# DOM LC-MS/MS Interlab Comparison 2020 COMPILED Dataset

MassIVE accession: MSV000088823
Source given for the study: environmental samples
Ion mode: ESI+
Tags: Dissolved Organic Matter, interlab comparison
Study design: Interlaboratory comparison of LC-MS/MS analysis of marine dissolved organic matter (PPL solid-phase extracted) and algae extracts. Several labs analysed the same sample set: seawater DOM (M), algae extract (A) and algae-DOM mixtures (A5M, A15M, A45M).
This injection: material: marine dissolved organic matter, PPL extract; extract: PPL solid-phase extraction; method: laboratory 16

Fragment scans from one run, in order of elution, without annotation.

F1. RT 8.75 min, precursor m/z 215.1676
(187.115, 47);(173.099, 35);(169.104, 30);(123.082, 36);(109.103, 42)
(95.087, 100);(85.030, 46);(83.087, 30);(81.071, 50);(69.071, 33)

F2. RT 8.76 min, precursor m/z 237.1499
(237.150, 100);(219.141, 19);(205.125, 33);(191.146, 16);(177.130, 39)
(177.094, 22);(163.114, 14);(135.119, 14);(109.103, 18);(107.087, 17)

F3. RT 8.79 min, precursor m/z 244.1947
(212.168, 100);(184.172, 7);(167.146, 16);(166.162, 20);(149.135, 32)
(107.087, 6);(93.071, 8);(83.087, 13);(81.071, 8);(69.071, 8)

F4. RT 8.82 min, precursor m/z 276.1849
(227.131, 38);(213.115, 40);(195.105, 53);(181.125, 8);(177.094, 8)
(167.109, 100);(149.098, 19);(139.114, 7);(121.103, 10);(107.087, 6)

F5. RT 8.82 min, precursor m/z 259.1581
(213.115, 25);(195.105, 30);(177.094, 8);(167.109, 100);(149.098, 24)
(139.114, 14);(131.088, 9);(121.103, 16);(111.046, 6);(107.087, 9)

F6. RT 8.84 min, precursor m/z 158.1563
(158.156, 100);(116.109, 1);(102.093, 42);(57.071, 13)

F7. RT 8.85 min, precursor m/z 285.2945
(285.294, 55);(243.080, 4);(240.236, 100);(225.134, 4);(207.141, 5)
(197.136, 4);(125.098, 4);(109.103, 4);(107.087, 4);(95.087, 4)

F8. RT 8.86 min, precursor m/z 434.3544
(434.354, 50);(288.294, 100);(270.283, 7);(106.088, 2);(87.045, 4)
(85.030, 4);(75.045, 18);(73.030, 5);(71.050, 2);(57.035, 3)

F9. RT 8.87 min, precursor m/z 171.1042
(139.114, 11);(111.118, 9);(111.082, 19);(97.103, 17);(95.087, 8)
(93.071, 13);(83.087, 100);(81.071, 8);(69.071, 56);(55.055, 47)

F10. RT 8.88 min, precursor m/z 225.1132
(225.113, 100);(197.157, 53);(193.125, 32);(175.115, 19);(165.130, 31)
(151.114, 20);(147.119, 36);(133.103, 19);(95.087, 16);(81.071, 19)

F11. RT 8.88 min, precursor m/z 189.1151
(161.098, 34);(157.088, 16);(133.103, 19);(119.087, 17);(111.082, 51)
(107.087, 33);(105.071, 17);(83.087, 100);(69.071, 16);(55.055, 16)

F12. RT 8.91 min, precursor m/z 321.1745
(321.173, 100);(289.148, 14);(261.153, 15);(247.136, 12);(243.142, 14)
(201.131, 11);(187.115, 12);(129.093, 12);(107.087, 12);(69.071, 13)

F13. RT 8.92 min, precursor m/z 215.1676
(187.114, 55);(173.099, 42);(169.104, 36);(159.119, 37);(151.078, 47)
(123.082, 76);(109.103, 45);(95.087, 100);(81.071, 40);(57.035, 39)

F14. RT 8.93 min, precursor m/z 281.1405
(281.140, 100);(263.169, 12);(245.157, 15);(221.118, 15);(203.109, 11)
(189.094, 11);(161.098, 11);(149.135, 12);(137.098, 18);(133.103, 12)

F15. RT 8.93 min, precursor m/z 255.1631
(255.163, 9);(195.141, 100);(167.146, 9);(151.150, 12);(149.135, 12)
(139.077, 16);(137.098, 8);(135.082, 7);(109.103, 18);(57.071, 14)

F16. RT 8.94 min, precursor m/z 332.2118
(297.175, 7);(265.147, 100);(251.131, 28);(233.121, 33);(223.136, 33)
(209.120, 8);(205.125, 13);(191.110, 24);(167.073, 10);(88.077, 9)

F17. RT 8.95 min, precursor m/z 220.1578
(203.131, 5);(189.115, 100);(160.123, 3);(157.088, 18);(143.109, 11)
(139.077, 20);(111.082, 37);(83.087, 42);(69.071, 4);(55.055, 5)

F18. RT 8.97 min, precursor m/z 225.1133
(225.114, 32);(197.157, 36);(193.125, 71);(175.114, 34);(165.130, 34)
(147.119, 100);(125.098, 19);(119.087, 18);(105.071, 19);(57.035, 26)

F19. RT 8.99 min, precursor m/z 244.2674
(244.267, 100);(213.115, 15);(194.129, 58);(176.118, 12);(166.133, 19)
(148.122, 34);(85.102, 12);(71.087, 18);(62.061, 30);(57.071, 23)

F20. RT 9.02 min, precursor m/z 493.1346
(493.133, 100);(143.088, 42);(133.070, 57);(119.087, 43);(117.072, 45)
(105.071, 48);(93.071, 61);(91.056, 45);(89.043, 65);(85.066, 95)

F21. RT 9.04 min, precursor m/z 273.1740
(209.120, 24);(195.141, 36);(191.109, 16);(163.114, 100);(145.103, 21)
(135.119, 26);(125.062, 35);(121.103, 22);(111.046, 32);(67.055, 16)

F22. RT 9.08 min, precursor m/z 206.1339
(206.134, 100);(153.130, 27);(135.119, 37);(114.093, 17);(111.118, 23)
(107.087, 17);(100.077, 19);(97.066, 20);(83.087, 17);(69.071, 65)

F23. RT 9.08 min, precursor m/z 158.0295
(141.003, 67);(125.004, 14);(106.994, 5);(105.046, 59);(102.093, 23)
(95.051, 100);(81.035, 5);(77.040, 10);(57.071, 7);(53.040, 56)

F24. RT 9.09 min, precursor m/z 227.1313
(227.131, 6);(209.157, 11);(195.104, 10);(167.109, 9);(153.093, 100)
(149.098, 33);(125.098, 26);(121.103, 25);(109.103, 7);(107.087, 13)

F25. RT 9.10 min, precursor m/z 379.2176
(379.217, 100);(361.207, 63);(329.179, 53);(301.184, 53);(287.132, 60)
(273.117, 55);(227.110, 51);(203.110, 51);(149.062, 57);(119.087, 53)

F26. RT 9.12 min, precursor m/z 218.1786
(201.152, 6);(187.136, 100);(169.125, 9);(151.114, 8);(141.130, 9)
(133.103, 22);(123.119, 60);(93.071, 7);(83.087, 12);(81.071, 14)

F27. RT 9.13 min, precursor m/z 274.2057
(239.168, 4);(225.152, 100);(207.141, 21);(197.157, 41);(179.146, 6)
(161.135, 6);(151.114, 6);(125.098, 5);(95.051, 9);(57.035, 6)

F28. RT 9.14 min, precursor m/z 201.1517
(187.136, 31);(151.114, 8);(133.103, 31);(123.119, 100);(93.071, 14)
(83.087, 23);(81.071, 36);(71.050, 8);(67.055, 9);(59.050, 10)

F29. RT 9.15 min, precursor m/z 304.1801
(255.163, 4);(122.083, 10);(113.061, 100);(85.102, 2);(74.061, 4)
(71.087, 4);(69.035, 5);(58.066, 3);(57.071, 5);(56.051, 3)

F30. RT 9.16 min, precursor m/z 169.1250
(123.119, 74);(109.103, 9);(109.066, 21);(93.071, 11);(83.087, 18)
(81.071, 100);(71.050, 10);(67.055, 22);(57.035, 10);(55.055, 11)

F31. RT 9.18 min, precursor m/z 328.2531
(328.253, 31);(310.242, 12);(176.131, 52);(158.120, 100);(141.093, 6)
(140.109, 30);(123.082, 5);(99.082, 7);(95.087, 5);(81.071, 4)

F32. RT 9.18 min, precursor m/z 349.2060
(349.205, 100);(331.195, 26);(289.148, 25);(257.157, 32);(243.142, 24)
(229.126, 28);(219.104, 26);(215.110, 23);(203.109, 22);(91.055, 24)

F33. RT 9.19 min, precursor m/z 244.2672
(244.267, 100);(226.256, 1);(85.102, 7);(71.087, 11);(69.071, 1)
(62.061, 26);(57.071, 15)

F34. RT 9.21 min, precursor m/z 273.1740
(227.131, 100);(209.120, 64);(191.110, 40);(181.125, 16);(167.109, 37)
(163.114, 50);(145.103, 21);(139.114, 43);(121.103, 17);(95.087, 14)

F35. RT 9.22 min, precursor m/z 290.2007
(241.147, 43);(227.131, 100);(209.120, 64);(191.109, 24);(167.109, 18)
(163.114, 29);(139.114, 17);(107.092, 11);(106.088, 18);(88.077, 11)

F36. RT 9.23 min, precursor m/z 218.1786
(201.152, 6);(187.136, 33);(169.125, 14);(158.107, 5);(151.114, 14)
(133.103, 5);(123.119, 100);(81.071, 24);(67.055, 7);(57.035, 15)

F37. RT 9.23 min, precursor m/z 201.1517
(187.136, 5);(169.125, 5);(151.114, 9);(133.103, 4);(123.119, 100)
(109.103, 3);(95.087, 4);(81.071, 43);(67.055, 17);(57.035, 35)

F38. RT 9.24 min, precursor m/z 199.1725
(199.172, 77);(167.036, 100);(163.151, 35);(139.041, 39);(123.119, 36)
(121.103, 42);(107.087, 55);(83.087, 34);(81.071, 96);(69.071, 44)

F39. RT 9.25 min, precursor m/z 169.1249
(169.125, 9);(151.114, 7);(133.103, 4);(123.119, 94);(109.103, 5)
(109.067, 5);(95.087, 7);(81.071, 100);(67.055, 43);(57.035, 43)

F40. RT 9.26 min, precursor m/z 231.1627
(213.131, 30);(185.136, 34);(171.119, 61);(157.104, 38);(153.130, 72)
(145.103, 32);(139.041, 34);(135.119, 100);(97.066, 29);(69.071, 42)

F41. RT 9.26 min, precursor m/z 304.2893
(304.289, 100);(199.063, 9);(122.083, 59);(118.088, 7);(85.102, 11)
(74.061, 29);(71.087, 17);(58.066, 17);(57.071, 21);(56.051, 17)

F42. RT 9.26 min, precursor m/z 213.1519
(153.130, 28);(135.119, 98);(107.087, 44);(97.066, 42);(95.087, 26)
(93.071, 42);(83.087, 28);(81.071, 25);(79.055, 25);(69.071, 100)

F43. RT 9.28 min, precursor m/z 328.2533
(328.253, 32);(310.242, 12);(176.131, 53);(158.120, 100);(141.093, 5)
(140.109, 34);(123.082, 6);(99.082, 6);(95.087, 6);(69.071, 4)

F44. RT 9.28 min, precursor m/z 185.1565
(153.130, 47);(135.119, 63);(111.118, 18);(107.087, 32);(97.066, 31)
(95.087, 23);(93.071, 24);(83.087, 29);(81.071, 19);(69.071, 100)

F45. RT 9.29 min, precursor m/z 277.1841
(277.184, 98);(259.174, 4);(235.173, 100);(217.125, 8);(203.110, 5)
(179.109, 10);(171.140, 4);(171.119, 4);(157.103, 4);(57.071, 16)

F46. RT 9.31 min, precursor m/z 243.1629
(229.147, 100);(193.125, 30);(175.114, 28);(165.130, 47);(157.103, 14)
(147.119, 82);(123.119, 19);(119.087, 12);(105.071, 12);(81.071, 20)

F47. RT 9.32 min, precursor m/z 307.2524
(289.185, 2);(247.136, 2);(187.115, 2);(173.156, 5);(121.103, 2)
(117.093, 5);(115.113, 11);(59.050, 100);(57.071, 15);(57.035, 2)

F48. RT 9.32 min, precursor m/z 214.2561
(214.256, 100);(141.003, 4);(136.122, 11);(108.090, 3);(94.075, 3)
(85.102, 9);(71.087, 15);(70.074, 6);(69.071, 8);(57.071, 20)

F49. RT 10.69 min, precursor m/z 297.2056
(265.180, 60);(223.169, 85);(123.117, 86);(121.101, 66);(109.101, 96)
(95.085, 100);(83.085, 69);(81.070, 59);(71.086, 72);(57.070, 84)

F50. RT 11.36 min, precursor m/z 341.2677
(341.265, 100);(291.231, 34);(277.216, 32);(121.101, 13);(109.101, 14)
(97.101, 13);(95.085, 18);(83.085, 17);(81.070, 14);(69.070, 21)

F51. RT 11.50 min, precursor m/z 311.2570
(311.255, 100);(149.132, 30);(123.116, 45);(121.101, 33);(109.101, 73)
(107.085, 27);(95.085, 49);(85.065, 24);(83.085, 25);(69.070, 39)

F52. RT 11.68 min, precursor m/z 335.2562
(335.255, 100);(303.231, 78);(275.236, 20);(163.111, 6);(135.116, 8)
(121.101, 8);(109.101, 11);(95.085, 12);(81.070, 10);(69.070, 7)

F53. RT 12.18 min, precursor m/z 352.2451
(210.109, 12);(194.115, 57);(180.099, 7);(165.112, 18);(150.089, 18)
(136.073, 5);(108.042, 6);(94.026, 21);(81.018, 100);(69.070, 5)

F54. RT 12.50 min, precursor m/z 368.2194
(232.090, 17);(210.110, 51);(210.089, 18);(196.073, 9);(181.086, 13)
(166.063, 23);(128.982, 6);(110.000, 6);(96.992, 100);(95.085, 6)

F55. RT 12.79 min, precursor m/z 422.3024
(422.297, 100);(195.122, 12);(133.085, 13);(118.979, 6);(97.101, 10)
(95.085, 6);(89.059, 20);(71.085, 13);(69.070, 9);(57.070, 16)

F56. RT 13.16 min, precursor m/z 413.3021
(301.140, 100);(296.295, 8);(282.303, 5);(214.092, 5);(189.016, 48)
(171.005, 21);(81.112, 7);(69.070, 4)

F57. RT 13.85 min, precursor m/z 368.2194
(232.091, 33);(210.110, 27);(210.089, 22);(196.074, 5);(194.115, 5)
(181.086, 16);(166.062, 15);(128.982, 4);(110.000, 4);(96.992, 100)

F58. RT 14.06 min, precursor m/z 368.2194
(232.091, 31);(210.110, 24);(210.089, 23);(196.072, 3);(181.086, 20)
(166.063, 19);(128.982, 5);(96.992, 100);(82.881, 3);(57.070, 3)

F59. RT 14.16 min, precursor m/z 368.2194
(232.092, 32);(210.110, 26);(210.089, 21);(196.073, 7);(181.100, 4)
(181.087, 18);(166.062, 20);(128.982, 6);(110.000, 6);(96.992, 100)

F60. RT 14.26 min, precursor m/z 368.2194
(232.091, 33);(210.110, 20);(210.089, 25);(196.074, 4);(181.086, 21)
(181.071, 4);(166.062, 23);(128.982, 8);(110.000, 4);(96.992, 100)

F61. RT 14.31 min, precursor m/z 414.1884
(298.106, 24);(190.147, 12);(166.063, 15);(158.168, 12);(128.982, 20)
(128.973, 14);(96.992, 100)

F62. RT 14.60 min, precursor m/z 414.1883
(409.414, 17);(302.145, 22);(177.198, 12);(154.169, 15);(110.105, 14)
(102.080, 16);(96.992, 100)

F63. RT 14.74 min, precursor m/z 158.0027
(148.018, 5);(147.989, 4);(130.008, 1);(129.979, 5);(125.002, 100)
(106.992, 25);(102.091, 3);(97.007, 27);(95.085, 2);(78.997, 5)

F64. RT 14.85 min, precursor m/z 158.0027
(158.003, 1);(148.018, 4);(130.008, 1);(125.002, 100);(120.023, 1)
(106.992, 25);(102.091, 2);(97.007, 27);(95.085, 1);(78.997, 5)

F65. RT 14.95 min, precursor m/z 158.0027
(158.003, 1);(148.018, 4);(130.008, 1);(125.002, 100);(106.992, 25)
(102.091, 2);(97.007, 29);(95.085, 2);(78.997, 5)

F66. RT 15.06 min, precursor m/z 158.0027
(148.018, 4);(130.007, 1);(125.002, 100);(106.992, 24);(102.091, 1)
(97.007, 28);(95.085, 1);(78.997, 5)

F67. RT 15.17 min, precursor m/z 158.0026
(158.003, 1);(148.018, 3);(130.008, 1);(125.002, 100);(106.992, 25)
(102.091, 1);(97.007, 29);(95.085, 1);(78.997, 5)

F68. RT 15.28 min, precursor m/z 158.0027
(158.003, 1);(148.018, 3);(125.002, 100);(106.992, 23);(102.091, 1)
(97.007, 28);(95.085, 2);(78.997, 5)

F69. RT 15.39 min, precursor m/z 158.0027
(158.003, 1);(148.018, 2);(145.969, 1);(125.002, 100);(106.992, 24)
(102.091, 1);(97.007, 27);(78.997, 5);(53.939, 1)

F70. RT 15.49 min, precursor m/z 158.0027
(148.018, 3);(125.002, 100);(120.024, 1);(111.968, 1);(106.992, 23)
(102.091, 2);(97.007, 28);(95.085, 2);(78.997, 5);(53.939, 2)

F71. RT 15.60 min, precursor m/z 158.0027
(148.018, 3);(129.979, 1);(125.002, 100);(111.968, 1);(106.992, 23)
(102.091, 2);(97.007, 28);(95.085, 1);(78.997, 4);(53.939, 2)

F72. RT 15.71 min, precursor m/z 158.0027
(158.002, 1);(151.960, 1);(148.018, 2);(125.002, 100);(106.992, 25)
(102.091, 1);(97.007, 28);(95.085, 1);(78.997, 5);(53.939, 3)

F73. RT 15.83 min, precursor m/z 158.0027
(151.960, 2);(148.018, 3);(145.969, 2);(125.002, 100);(106.992, 26)
(102.091, 2);(97.007, 26);(95.085, 2);(78.997, 6);(53.939, 4)

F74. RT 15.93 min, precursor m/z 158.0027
(148.018, 3);(145.969, 2);(127.959, 1);(125.002, 100);(106.992, 24)
(102.091, 2);(97.007, 26);(95.049, 1);(78.997, 5);(53.939, 4)
